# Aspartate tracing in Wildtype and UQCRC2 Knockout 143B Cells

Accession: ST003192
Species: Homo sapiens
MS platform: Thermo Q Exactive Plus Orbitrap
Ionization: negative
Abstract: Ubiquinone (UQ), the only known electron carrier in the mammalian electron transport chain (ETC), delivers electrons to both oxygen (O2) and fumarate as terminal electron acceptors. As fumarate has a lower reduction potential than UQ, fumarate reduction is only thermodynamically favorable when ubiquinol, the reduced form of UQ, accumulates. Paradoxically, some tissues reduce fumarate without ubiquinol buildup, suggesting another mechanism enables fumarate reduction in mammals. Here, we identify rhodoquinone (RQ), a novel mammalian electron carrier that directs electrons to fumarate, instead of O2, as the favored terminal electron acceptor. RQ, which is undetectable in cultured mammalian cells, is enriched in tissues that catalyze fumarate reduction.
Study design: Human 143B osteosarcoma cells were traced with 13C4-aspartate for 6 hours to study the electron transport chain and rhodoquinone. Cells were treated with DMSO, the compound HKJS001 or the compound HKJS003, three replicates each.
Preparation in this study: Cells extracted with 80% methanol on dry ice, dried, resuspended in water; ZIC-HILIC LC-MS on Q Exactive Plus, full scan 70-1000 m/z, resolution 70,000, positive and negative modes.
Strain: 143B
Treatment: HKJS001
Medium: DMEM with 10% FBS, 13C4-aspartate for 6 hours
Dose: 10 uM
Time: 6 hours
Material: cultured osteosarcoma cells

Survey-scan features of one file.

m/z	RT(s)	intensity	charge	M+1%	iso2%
220.899	575	3.3e4	-	-	-
347.039	575	3.1e4	-	-	-
166.086	575	2.6e4	-	-	-
156.138	575	2.5e4	-	-	-
246.073	575	2.4e4	-	-	-
143.914	575	2.3e4	-	-	-
399.009	575	7.8e4	-	-	-
312.891	575	5.3e4	-	-	-
280.035	575	3.7e4	-	-	-
348.970	575	3.7e4	-	-	-
446.009	575	3.1e4	-	-	-
276.895	575	2.9e4	-	-	-
234.913	577	1.4e5	-	-	-
216.915	577	7.9e4	-	-	-
133.990	577	7.9e4	-	-	-
328.937	577	7.3e4	-	-	-
386.955	577	6.0e4	-	-	-
459.031	577	5.9e4	-	-	-
426.035	577	5.0e4	1	15	-
252.924	577	5.0e4	-	-	-
260.024	577	4.4e4	-	-	-
326.934	577	3.5e4	-	-	-
284.947	577	3.0e4	-	-	-
153.054	577	2.6e4	-	-	-
93.030	577	2.3e4	-	-	-
523.997	577	2.3e4	-	-	-
274.872	577	7.1e4	-	-	-
555.203	577	3.2e4	-	-	-
541.187	577	2.3e4	-	-	-
314.880	578	1.3e5	-	-	-
404.053	578	1.0e5	1	12	-
296.869	578	6.5e4	-	-	-
96.963	578	4.0e4	-	-	-
350.934	578	4.0e4	-	-	-
158.081	578	3.6e4	-	-	-
238.898	578	2.9e4	-	-	-
149.059	578	2.4e4	-	-	-
356.861	578	6.1e4	-	-	-
255.912	578	3.2e4	-	-	-
476.806	578	2.5e4	-	-	-
96.959	580	1.0e5	-	-	-
394.846	580	6.9e4	-	-	-
157.129	580	5.7e4	-	-	-
454.838	580	5.0e4	-	-	-
296.882	580	3.4e4	-	-	-
164.115	580	3.2e4	-	-	-
376.835	580	2.9e4	-	-	-
239.128	580	2.5e4	-	-	-
552.802	580	6.5e4	1	17	-
532.827	580	3.8e4	-	-	-
424.965	580	2.9e4	-	-	-
125.899	581	8.4e4	-	-	-
157.115	581	6.9e4	-	-	-
510.860	581	3.7e4	-	-	-
406.034	581	3.2e4	-	-	-
152.070	581	2.7e4	-	-	-
201.149	581	2.5e4	-	-	-
93.000	581	2.4e4	-	-	-
474.812	581	7.1e4	-	-	-
434.864	581	3.9e4	-	-	-
447.817	581	3.8e4	-	-	-
550.778	581	2.6e4	-	-	-
597.911	581	2.4e4	-	-	-
480.981	582	1.1e5	1	13	-
448.911	582	4.5e4	-	-	-
96.975	582	4.5e4	-	-	-
424.164	582	3.8e4	-	-	-
167.056	582	3.0e4	-	-	-
573.965	582	2.7e4	-	-	-
414.868	583	5.7e4	-	-	-
287.994	583	4.3e4	-	-	-
576.760	583	2.8e4	-	-	-
135.944	584	1.7e5	-	-	-
137.026	584	9.6e4	-	-	-
330.879	584	5.7e4	-	-	-
475.989	584	4.3e4	-	-	-
335.879	584	4.1e4	-	-	-
96.937	584	3.7e4	-	-	-
195.950	584	2.4e4	-	-	-
652.755	584	1.0e5	1	13	-
452.801	584	3.3e4	-	-	-
356.999	585	9.1e4	-	-	-
554.778	585	8.4e4	1	17	-
194.936	585	6.9e4	-	-	-
137.939	585	6.8e4	-	-	-
194.954	585	5.6e4	-	-	-
176.942	585	4.7e4	-	-	-
197.154	585	4.4e4	-	-	-
437.809	585	3.0e4	-	-	-
398.885	585	2.9e4	-	-	-
126.091	585	2.8e4	-	-	-
149.059	585	2.5e4	-	-	-
456.801	585	2.4e4	-	-	-
294.927	586	3.3e4	-	-	-
488.877	587	1.6e5	-	-	-
178.939	587	1.2e5	-	-	-
534.804	587	1.0e5	-	-	-
416.841	587	8.5e4	-	-	-
110.974	587	6.4e4	-	-	-
632.769	587	5.1e4	-	-	-
510.844	587	4.9e4	1	16	-
334.062	587	4.3e4	-	-	-
446.820	587	4.1e4	-	-	-
103.002	587	4.1e4	-	-	-
107.035	588	2.1e5	-	-	-
196.950	588	1.6e5	-	-	-
125.899	588	1.0e5	-	-	-
319.036	588	6.9e4	-	-	-
298.858	588	6.3e4	-	-	-
132.945	588	5.6e4	-	-	-
91.029	588	5.5e4	-	-	-
732.722	588	5.2e4	-	-	-
127.896	588	4.8e4	-	-	-
92.024	588	4.7e4	-	-	-
478.921	588	3.4e4	-	-	-
165.055	588	3.2e4	-	-	-
186.084	588	2.3e4	-	-	-
426.818	589	3.0e4	-	-	-
296.894	589	2.8e4	-	-	-
474.928	589	2.6e4	-	-	-
136.023	590	1.6e5	-	-	-
80.962	590	1.2e5	-	-	-
634.745	590	7.2e4	1	16	-
232.989	590	6.8e4	-	-	-
472.933	590	6.2e4	-	-	-
108.020	590	5.2e4	-	-	-
428.856	590	5.1e4	-	-	-
223.055	590	5.1e4	-	-	-
570.910	590	3.6e4	-	-	-
134.027	590	3.1e4	-	-	-
99.080	590	2.4e4	-	-	-
436.827	590	2.0e5	1	7	-
374.956	590	7.3e4	-	-	-
684.830	590	2.7e4	-	-	-
234.985	590	2.6e4	-	-	-
388.821	590	2.3e4	-	-	-
133.007	591	9.0e4	-	-	-
586.854	591	7.6e4	-	-	-
150.979	591	6.9e4	-	-	-
261.028	591	5.0e4	-	-	-
109.028	591	3.0e4	-	-	-
380.944	591	2.3e4	-	-	-
412.882	593	1.9e5	-	-	-
276.979	593	7.7e4	-	-	-
136.995	593	3.7e4	-	-	-
144.073	593	3.5e4	-	-	-
376.952	593	3.3e4	-	-	-
184.097	593	2.9e4	-	-	-
386.835	593	2.6e4	-	-	-
572.789	593	2.6e4	-	-	-
266.967	594	1.6e5	-	-	-
130.094	594	1.5e5	-	-	-
222.063	594	7.5e4	-	-	-
157.129	594	6.7e4	-	-	-
169.993	594	5.5e4	-	-	-
413.870	594	4.9e4	-	-	-
232.902	594	4.9e4	-	-	-
278.975	594	4.2e4	-	-	-
116.034	594	3.8e4	-	-	-
504.011	594	3.6e4	-	-	-
388.890	594	3.5e4	-	-	-
237.133	594	2.7e4	-	-	-
90.026	594	2.7e4	-	-	-
137.033	594	2.5e4	-	-	-
254.936	594	2.7e4	-	-	-
141.054	596	3.8e4	-	-	-
364.944	596	2.8e4	-	-	-
166.086	596	2.3e4	-	-	-
133.007	597	1.6e5	-	-	-
338.988	597	6.1e4	-	-	-
126.055	597	4.1e4	-	-	-
198.917	598	1.5e5	-	-	-
125.899	598	1.1e5	-	-	-
274.025	598	6.8e4	-	-	-
162.957	598	6.3e4	-	-	-
130.050	598	4.6e4	-	-	-
150.001	598	3.7e4	-	-	-
170.081	598	3.2e4	-	-	-
281.160	598	2.4e4	-	-	-
237.980	599	3.1e4	-	-	-
238.976	600	1.4e5	-	-	-
723.911	600	9.6e4	-	-	-
279.035	600	8.7e4	-	-	-
118.012	600	5.6e4	-	-	-
331.947	600	5.4e4	-	-	-
92.033	600	4.7e4	-	-	-
603.965	600	4.3e4	-	-	-
163.024	600	4.1e4	-	-	-
105.018	600	3.7e4	-	-	-
495.182	600	3.4e4	1	23	-
278.038	600	2.6e4	-	-	-
308.923	600	2.4e4	-	-	-
272.947	600	2.4e4	-	-	-
96.937	600	2.3e4	-	-	-
283.247	600	2.3e4	-	-	-
274.141	600	3.5e4	-	-	-
481.166	600	2.9e4	-	-	-
290.036	600	2.3e4	-	-	-
426.022	601	1.6e5	-	-	-
72.992	601	1.3e5	-	-	-
